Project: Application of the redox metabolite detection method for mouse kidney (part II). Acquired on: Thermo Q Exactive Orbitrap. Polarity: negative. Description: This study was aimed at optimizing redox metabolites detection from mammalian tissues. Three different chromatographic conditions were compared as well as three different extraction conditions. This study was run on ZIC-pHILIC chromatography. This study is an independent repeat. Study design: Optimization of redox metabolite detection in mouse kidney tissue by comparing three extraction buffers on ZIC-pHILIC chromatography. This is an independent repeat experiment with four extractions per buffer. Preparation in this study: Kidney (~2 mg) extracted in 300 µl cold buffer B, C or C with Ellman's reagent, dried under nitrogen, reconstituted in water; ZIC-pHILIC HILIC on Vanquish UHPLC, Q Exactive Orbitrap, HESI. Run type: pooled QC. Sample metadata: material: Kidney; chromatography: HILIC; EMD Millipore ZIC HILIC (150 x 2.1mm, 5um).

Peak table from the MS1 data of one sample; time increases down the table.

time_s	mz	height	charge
1170	560.317	1.1e5	-
1170	580.313	9.8e4	-
1170	107.050	8.7e4	-
1170	578.814	7.9e4	-
1172	718.764	8.9e5	-
1172	908.707	3.7e5	-
1172	877.712	3.6e5	1
1172	368.384	2.4e5	-
1172	802.739	2.4e5	-
1172	348.388	1.9e5	-
1172	101.981	1.3e5	-
1172	166.023	8.4e4	-
1172	171.066	8.4e4	-
1173	897.708	4.9e5	-
1173	970.687	2.2e5	-
1173	368.884	2.2e5	-
1173	556.807	1.3e5	-
1173	538.820	8.8e4	-
1173	620.786	8.2e4	-
1173	442.865	7.8e4	-
1175	546.824	7.3e5	-
1175	738.760	6.3e5	-
1175	895.372	2.6e5	-
1175	931.696	1.7e5	-
1175	93.035	1.7e5	-
1175	505.834	1.3e5	-
1175	792.745	1.0e5	-
1175	402.872	1.0e5	1
1175	472.849	8.4e4	-
1176	84.009	7.0e5	-
1176	771.748	5.6e5	-
1176	950.692	3.2e5	-
1176	789.408	2.9e5	-
1176	281.249	2.0e5	-
1176	825.732	1.8e5	-
1176	944.026	1.7e5	-
1176	386.881	1.5e5	-
1176	696.773	1.2e5	-
1176	256.236	9.8e4	-
1176	768.739	8.0e4	-
1177	453.850	2.1e5	-
1177	611.801	8.0e4	-
1177	131.035	8.0e4	-
1177	277.925	7.6e4	-
1179	838.061	1.5e5	-
1179	686.280	1.3e5	2
1179	100.002	1.1e5	-
1179	105.936	7.8e4	-
1180	632.795	7.0e5	1
1180	579.811	5.4e5	-
1180	791.743	4.3e5	-
1180	983.676	3.4e5	-
1180	767.418	2.4e5	-
1180	101.989	2.3e5	-
1180	719.266	2.1e5	2
1180	966.016	1.6e5	-
1180	295.907	1.6e5	-
1180	633.296	1.6e5	2
1180	484.850	1.5e5	-
1180	100.989	1.4e5	-
1180	558.818	1.3e5	-
1180	664.783	1.1e5	-
1180	845.229	1.1e5	-
1180	895.706	1.1e5	-
1180	580.313	1.0e5	-
1180	697.771	8.9e4	-
1182	281.248	3.6e5	-
1182	844.727	5.3e5	-
1182	401.370	2.3e5	-
1182	102.990	1.9e5	-
1182	224.083	8.2e4	-
1182	208.954	8.0e4	-
1182	112.986	7.9e4	-
1183	272.921	1.3e5	-
1183	559.815	6.6e5	-
1183	96.988	5.5e5	-
1183	754.087	2.4e5	-
1183	246.942	2.0e5	-
1183	732.095	1.9e5	-
1183	683.443	1.7e5	-
1183	666.783	1.3e5	-
1183	792.746	8.8e4	-
1183	614.802	8.6e4	-
1183	399.871	7.9e4	-
1183	205.160	7.9e4	-
1185	91.022	7.2e5	-
1185	134.986	1.9e5	-
1185	190.944	1.8e5	-
1185	654.788	1.3e5	-
1185	864.722	1.2e5	-
1185	825.230	1.2e5	-
1185	841.721	1.1e5	-
1185	109.041	9.6e4	-
1185	894.703	9.5e4	-
1185	366.884	9.1e4	-
1185	178.975	8.8e4	-
1185	470.837	8.3e4	-
1185	873.714	7.6e4	-
1186	335.900	1.6e5	-
1186	665.780	7.4e5	-
1186	685.778	6.5e5	-
1186	89.024	4.0e5	-
1186	860.052	2.6e5	-
1186	348.888	1.7e5	-
1186	439.863	1.2e5	-
1186	163.062	1.0e5	-
1186	909.370	8.7e4	-
1186	311.891	8.2e4	-
1186	580.813	8.0e4	-
1188	652.791	1.6e5	-
1188	979.347	1.4e5	-
1188	758.757	1.3e5	-
1188	838.395	1.2e5	-
1188	336.901	9.4e4	-
1188	356.885	8.9e4	-
1188	241.217	8.0e4	-
1189	200.957	3.1e5	-
1189	266.929	2.4e5	-
1189	873.382	2.3e5	-
1189	802.740	1.8e5	-
1189	230.936	1.6e5	-
1189	207.953	1.5e5	-
1189	613.300	1.5e5	-
1189	145.979	1.2e5	-
1189	878.214	1.1e5	-
1189	739.262	1.0e5	2
1189	111.009	1.0e5	-
1189	931.696	1.0e5	-
1189	134.973	9.0e4	-
1189	719.767	8.8e4	-
1189	772.249	7.9e4	-
1189	145.014	7.9e4	-
1191	100.982	1.1e5	-
1191	898.209	1.0e5	-
1191	684.781	8.0e4	-
1191	461.837	8.0e4	-
1191	296.908	7.9e4	-
1192	885.699	1.5e5	-
1192	295.405	9.8e4	-
1194	673.769	2.3e5	-
1194	746.746	2.1e5	-
1194	799.729	1.9e5	-
1194	958.681	1.6e5	-
1194	938.680	1.3e5	-
1194	344.877	1.1e5	-
1194	808.063	1.1e5	-
1194	621.786	8.4e4	-
1194	694.765	7.6e4	-
1195	567.802	1.7e5	-
1195	726.751	1.5e5	-
1195	991.664	1.1e5	-
1195	611.801	7.9e4	-
1197	640.782	2.6e5	-
1197	620.786	2.5e5	-
1197	946.669	2.4e5	1
1197	693.765	2.2e5	-
1197	779.734	1.6e5	-
1197	852.715	1.5e5	-
1197	587.798	1.4e5	1
1197	924.683	1.1e5	-
1197	893.686	8.8e4	-
1197	409.856	7.7e4	-
1198	355.873	5.1e5	-
1198	840.705	3.2e5	-
1198	734.737	2.6e5	-
1198	681.756	1.4e5	1
1198	754.736	1.4e5	-
1198	787.721	1.2e5	-
1198	701.752	1.1e5	-
1200	408.855	5.8e5	-
1200	628.773	4.4e5	1
1200	562.800	2.6e5	1
1200	72.970	7.1e5	-
1200	456.835	5.0e5	1
1200	375.869	4.2e5	1
1200	648.769	1.8e5	1
1200	962.644	1.6e5	-
1200	595.785	1.3e5	1
1200	603.772	1.1e5	1
1200	762.723	9.6e4	-
1200	575.789	8.2e4	-
1201	689.743	9.0e4	-
1201	350.870	9.2e5	1
1201	94.993	7.4e5	-
1201	522.806	4.2e5	-
1201	363.860	2.6e5	1
1201	383.856	2.4e5	1
1201	856.679	1.8e5	-
1201	578.774	1.7e5	1
1201	750.714	1.5e5	-
1201	872.652	1.4e5	-
1201	636.759	1.0e5	1
1201	656.755	9.2e4	1
1201	664.743	9.2e4	-
1201	342.883	9.0e4	-
1201	583.776	8.0e4	-
1203	644.746	2.8e5	1
1203	424.829	2.2e5	1
1203	978.617	1.2e5	-
1203	391.843	1.1e5	1
1203	166.054	8.4e4	-
1203	591.763	8.3e4	-
1204	538.780	2.4e5	1
1204	619.748	7.9e4	-
1204	472.808	3.0e5	1
1204	140.940	2.1e5	-
1204	766.688	1.4e5	-
1204	222.924	1.4e5	-
1204	782.661	1.4e5	-
1204	888.625	1.3e5	-
1204	994.591	9.7e4	-
1204	191.020	8.8e4	-
1204	652.734	8.7e4	-
1204	368.842	8.3e4	-
1204	607.737	7.8e4	1
1206	432.816	6.7e5	1
1206	660.720	2.1e5	1
1206	594.747	1.4e5	1
1206	326.852	8.6e5	1
1206	118.958	5.7e5	-
1206	366.844	5.6e5	-
1206	440.803	2.0e5	1
1206	676.696	1.5e5	1
1206	371.847	1.5e5	-
1206	904.599	1.1e5	-
1206	798.635	1.0e5	-
1206	548.746	7.8e4	-
1206	490.780	7.7e4	-
1207	156.952	6.8e5	-
1207	448.790	5.0e5	1
1207	382.818	4.9e5	1
1207	488.782	2.6e5	-
1207	554.756	2.5e5	-
1207	570.729	2.1e5	-
1207	504.756	1.8e5	1
1207	262.878	1.6e5	-
1207	610.723	1.2e5	1
1207	692.669	1.1e5	1
1207	178.934	1.1e5	-
1207	456.776	7.5e4	1
1209	182.931	6.8e5	-
1209	200.942	4.4e5	-
1209	304.870	8.7e4	-
1210	466.762	9.1e4	-
1210	586.703	1.7e5	-
1210	344.824	1.3e5	-
1210	384.816	1.2e5	-
1210	830.581	1.1e5	-
1210	708.644	9.9e4	-
1210	216.931	8.7e4	-
1210	846.558	7.6e4	-
1212	143.108	8.1e5	-
1212	342.826	6.7e5	-
1212	464.764	3.4e5	1
1212	520.730	1.2e5	-
1212	724.617	8.7e4	-
1213	602.677	1.6e5	-
1213	564.722	8.4e4	-
1213	398.792	4.0e5	1
1213	536.704	1.2e5	-
1213	702.636	7.7e4	-
1213	620.650	7.6e4	-
1215	580.695	1.2e5	-
1215	480.738	4.3e5	1
1215	862.531	8.2e4	-
1216	94.993	7.2e5	-
1216	618.652	1.6e5	1
1216	298.877	9.9e4	-
1218	416.764	1.5e5	-
1218	756.566	8.9e4	-
1218	109.041	8.5e4	-
1219	496.712	3.7e5	-
1219	458.757	1.2e5	-
1221	596.669	2.0e5	-
1221	118.964	1.9e5	-
1221	238.865	8.0e4	-
1221	116.965	7.8e4	-
1222	498.710	1.7e5	-
1225	636.624	1.0e5	1
1227	116.964	1.4e5	-
1227	552.677	1.1e5	-
1228	94.993	7.3e5	-
1228	116.929	3.8e5	-
1228	200.903	3.6e5	-
1228	117.963	2.8e5	-
1228	95.986	1.5e5	-
1228	116.955	1.3e5	-
1230	139.976	1.2e5	-
1230	398.818	1.0e5	-
1231	260.906	3.5e5	-
1231	161.953	2.3e5	-
1231	438.772	1.7e5	-
1231	237.865	1.6e5	-
1231	734.583	1.1e5	-
1233	254.872	2.0e5	-
1233	614.642	1.7e5	1
1233	476.728	1.4e5	1
1233	174.924	8.2e4	-
1234	216.916	7.4e5	-
1234	162.948	5.8e5	-
1234	74.968	4.7e5	-
1234	338.816	3.2e5	-
1234	134.970	1.5e5	-
1234	187.061	7.7e4	-
1236	156.914	6.0e5	-
1236	430.740	5.6e5	-
1236	172.926	5.1e5	-
1236	512.685	5.0e5	1
1236	650.599	2.0e5	1
1236	634.626	1.6e5	-
1236	536.730	1.5e5	-
1236	598.667	1.2e5	-
1236	218.914	1.2e5	-
1236	162.953	1.2e5	-
1236	240.857	1.1e5	-
1236	788.514	9.9e4	-
1236	910.452	8.9e4	-
1236	850.516	8.5e4	-
1236	888.470	7.7e4	-
1237	568.653	1.0e5	-
1237	392.785	8.6e4	-
1237	928.425	8.2e4	-
1239	574.687	8.0e4	-
1240	374.774	9.4e5	1
1240	436.774	4.8e5	-
1240	612.644	2.9e5	-
1240	298.862	2.6e5	-
1240	712.601	1.1e5	-
1240	772.541	9.6e4	-
1240	554.677	8.4e4	1
1240	750.559	7.8e4	-
1241	294.826	4.0e5	1
1242	474.730	3.1e5	-
1242	432.738	2.1e5	-
1242	752.557	9.2e4	-
1242	872.497	8.3e4	-
1243	143.108	7.8e5	-
1245	91.022	6.7e5	-
1245	116.929	3.6e5	-
1248	109.041	1.8e5	-
1249	94.993	7.9e5	-
1254	106.041	9.4e4	-
